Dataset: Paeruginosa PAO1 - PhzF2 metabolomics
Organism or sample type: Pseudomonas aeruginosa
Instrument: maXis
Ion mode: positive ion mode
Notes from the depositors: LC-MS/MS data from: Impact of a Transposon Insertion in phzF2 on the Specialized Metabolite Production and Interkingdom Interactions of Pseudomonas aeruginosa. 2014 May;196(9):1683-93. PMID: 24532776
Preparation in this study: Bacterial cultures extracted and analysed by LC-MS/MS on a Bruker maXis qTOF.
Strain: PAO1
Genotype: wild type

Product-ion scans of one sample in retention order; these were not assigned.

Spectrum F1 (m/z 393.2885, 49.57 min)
mz_values = { 149.0217,150.0300,160.9731,281.1774,331.2735,391.1972,391.2353 };
intensity_values = { 0.274,0.371,0.306,1.000,0.403,0.468,0.290 };

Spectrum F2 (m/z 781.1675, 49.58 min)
mz_values = { 65.9362,120.9681,158.9662,164.0096,186.0787,223.0653,226.9543,232.9053,236.1391,265.9619,337.2697,355.0741,356.0628,373.0971,393.2981,394.3039,413.2695,429.0882,437.2093,447.1186,644.6028,777.5645 };
intensity_values = { 0.248,0.486,0.238,0.352,0.257,0.429,0.657,0.209,0.229,0.229,0.267,0.371,0.286,0.295,0.714,0.276,1.000,0.219,0.209,0.276,0.219,0.381 };

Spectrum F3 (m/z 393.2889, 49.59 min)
mz_values = { 149.0221,281.1769,282.1758,391.1911 };
intensity_values = { 0.538,0.872,0.462,1.000 };

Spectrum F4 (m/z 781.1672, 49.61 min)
mz_values = { 186.0681,226.9544,269.2215,285.0056,286.0032,297.0746,356.0797,356.3223,361.2751,371.1072,373.1095,390.3006,393.2983,394.3052,413.2741,414.2772,430.9131,446.8922,639.5674,643.5311,722.5244,779.1890 };
intensity_values = { 0.177,0.532,0.169,0.250,0.177,0.274,0.234,0.185,0.210,0.355,0.218,0.177,1.000,0.242,0.452,0.315,0.315,0.177,0.210,0.177,0.177,0.185 };

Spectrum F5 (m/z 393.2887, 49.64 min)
mz_values = { 149.0236,281.1705,282.1895,388.2078 };
intensity_values = { 0.983,1.000,0.351,0.351 };

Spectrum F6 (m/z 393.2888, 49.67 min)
mz_values = { 149.0219,215.0975,243.1140,281.1711,282.1661,303.2303,323.0807,334.1681,372.3529,391.1735 };
intensity_values = { 0.659,0.468,0.404,1.000,0.362,0.425,0.596,0.447,0.404,0.319 };

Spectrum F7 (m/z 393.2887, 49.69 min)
mz_values = { 149.0297,167.0310,281.1660 };
intensity_values = { 0.628,0.465,1.000 };

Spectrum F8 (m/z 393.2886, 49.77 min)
mz_values = { 146.9796,149.0225,215.0978,318.1393,391.1991 };
intensity_values = { 0.639,1.000,0.639,0.583,0.389 };

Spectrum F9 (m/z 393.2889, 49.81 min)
mz_values = { 149.0219,185.0713,264.2657,281.1729,306.1739,391.2324 };
intensity_values = { 0.667,0.778,0.704,0.889,1.000,0.778 };

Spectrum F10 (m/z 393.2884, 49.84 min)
mz_values = { 149.0285,158.9615,281.1646,319.3108,391.1873 };
intensity_values = { 1.000,0.432,0.432,0.432,0.705 };

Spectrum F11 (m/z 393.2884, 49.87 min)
mz_values = { 149.0266,281.1761,288.2404,391.1888 };
intensity_values = { 0.475,1.000,0.575,0.350 };

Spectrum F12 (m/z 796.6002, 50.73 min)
mz_values = { 86.0974,146.9831,184.0740,185.0773,222.0158,384.9508,493.3569,591.5797,736.5290,737.5405,738.5480,739.5547,794.6048 };
intensity_values = { 0.021,0.053,1.000,0.058,0.026,0.020,0.022,0.037,0.036,0.140,0.055,0.024,0.027 };

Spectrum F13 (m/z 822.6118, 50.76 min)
mz_values = { 124.9924,137.1081,138.9349,146.9835,158.9647,184.0737,226.9509,227.2024,285.9831,286.9928,336.3343,356.3257,393.3173,430.9096,479.8884,482.4138,617.5767,763.5563,764.5594,765.5695,768.5754,820.6072 };
intensity_values = { 0.099,0.107,0.078,0.165,0.078,1.000,0.095,0.078,0.078,0.128,0.082,0.078,0.082,0.066,0.082,0.078,0.202,0.247,0.103,0.115,0.078,0.165 };

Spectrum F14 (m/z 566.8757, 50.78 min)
mz_values = { 133.0876,137.0149,151.0327,158.9646,159.9664,197.1033,221.0877,226.9526,226.9985,227.2022,227.9584,228.9521,286.1881,294.9320,311.3164,317.7841,328.3557,394.2286,465.2366,481.1870,481.2301,483.2515 };
intensity_values = { 0.069,0.069,0.080,0.615,0.058,0.084,0.076,1.000,0.087,0.080,0.058,0.080,0.069,0.229,0.073,0.087,0.084,0.084,0.076,0.080,0.062,0.131 };

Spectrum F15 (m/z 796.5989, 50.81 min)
mz_values = { 108.0657,111.1172,133.0853,137.0518,166.0609,184.0736,185.0777,186.0841,186.1221,222.0072,229.2208,306.8871,317.0756,492.4004,518.3878,591.5745,655.5839,657.5632,736.5321,737.5389,792.5961,794.5937 };
intensity_values = { 0.031,0.027,0.033,0.028,0.027,1.000,0.087,0.036,0.033,0.051,0.027,0.028,0.032,0.031,0.028,0.047,0.028,0.030,0.037,0.131,0.028,0.075 };

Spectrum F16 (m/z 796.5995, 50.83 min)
mz_values = { 146.9817,158.9648,182.0902,184.0737,185.0748,186.0814,195.0068,222.0129,222.2333,223.0700,226.9518,273.1931,294.9359,308.8804,437.2467,591.5773,598.1398,617.4982,655.5679,737.5401,738.5402,794.5986 };
intensity_values = { 0.070,0.031,0.028,1.000,0.050,0.031,0.036,0.052,0.028,0.028,0.047,0.028,0.038,0.044,0.031,0.039,0.029,0.035,0.029,0.070,0.040,0.043 };

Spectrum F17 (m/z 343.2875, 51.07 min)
mz_values = { 105.0342,109.1003,110.1113,131.0097,133.0857,156.9743,165.1627,178.9150,182.8918,183.1746,184.1794,188.9163,202.8676,206.8863,227.0254,240.2320,241.2357,242.2434,268.8933,287.1307,303.1574,339.2137 };
intensity_values = { 0.069,0.167,0.087,0.072,0.094,0.072,0.076,0.087,0.080,0.149,0.054,0.058,0.080,0.069,0.076,1.000,0.297,0.069,0.054,0.076,0.076,0.083 };

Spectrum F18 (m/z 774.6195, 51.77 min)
mz_values = { 120.9644,149.1325,168.0628,171.1002,184.0732,185.0791,239.1020,264.0196,264.2652,268.0314,287.0093,313.1194,314.0800,339.3198,371.1054,372.1069,414.9444,496.4146,497.4119,511.3824,577.5258,663.1272 };
intensity_values = { 0.068,0.071,0.119,0.068,1.000,0.092,0.088,0.075,0.139,0.081,0.068,0.068,0.102,0.081,0.088,0.078,0.075,0.068,0.075,0.071,0.098,0.071 };

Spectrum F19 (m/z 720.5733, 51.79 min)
mz_values = { 158.9634,184.0737,185.0764,283.0299,284.0243,332.2584,339.2894,342.3025,379.9263,441.3515,461.3329,534.4366,536.4382 };
intensity_values = { 0.102,1.000,0.095,0.061,0.081,0.081,0.068,0.054,0.081,0.064,0.102,0.068,0.064 };

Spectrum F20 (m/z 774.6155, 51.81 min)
mz_values = { 135.1154,158.9622,184.0736,185.0719,197.0057,197.0364,227.1304,239.1002,264.2623,339.2891,340.2878,341.3009,422.1084,497.3725,511.4170,512.4157,517.3682,521.5029,570.4711,603.5064,732.9460 };
intensity_values = { 0.087,0.045,1.000,0.111,0.069,0.073,0.080,0.097,0.097,0.059,0.066,0.104,0.080,0.069,0.066,0.073,0.066,0.066,0.073,0.066,0.066 };

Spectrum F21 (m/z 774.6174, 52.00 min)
mz_values = { 97.0664,124.9968,158.9669,168.0645,184.0739,185.0762,204.0788,223.0642,240.1035,252.2639,267.2639,283.0215,295.1027,295.1478,314.0978,337.2610,339.2885,357.0804,511.3868,517.3774,577.5190 };
intensity_values = { 0.063,0.060,0.127,0.076,1.000,0.165,0.070,0.073,0.063,0.060,0.095,0.073,0.060,0.060,0.060,0.060,0.060,0.063,0.051,0.051,0.060 };
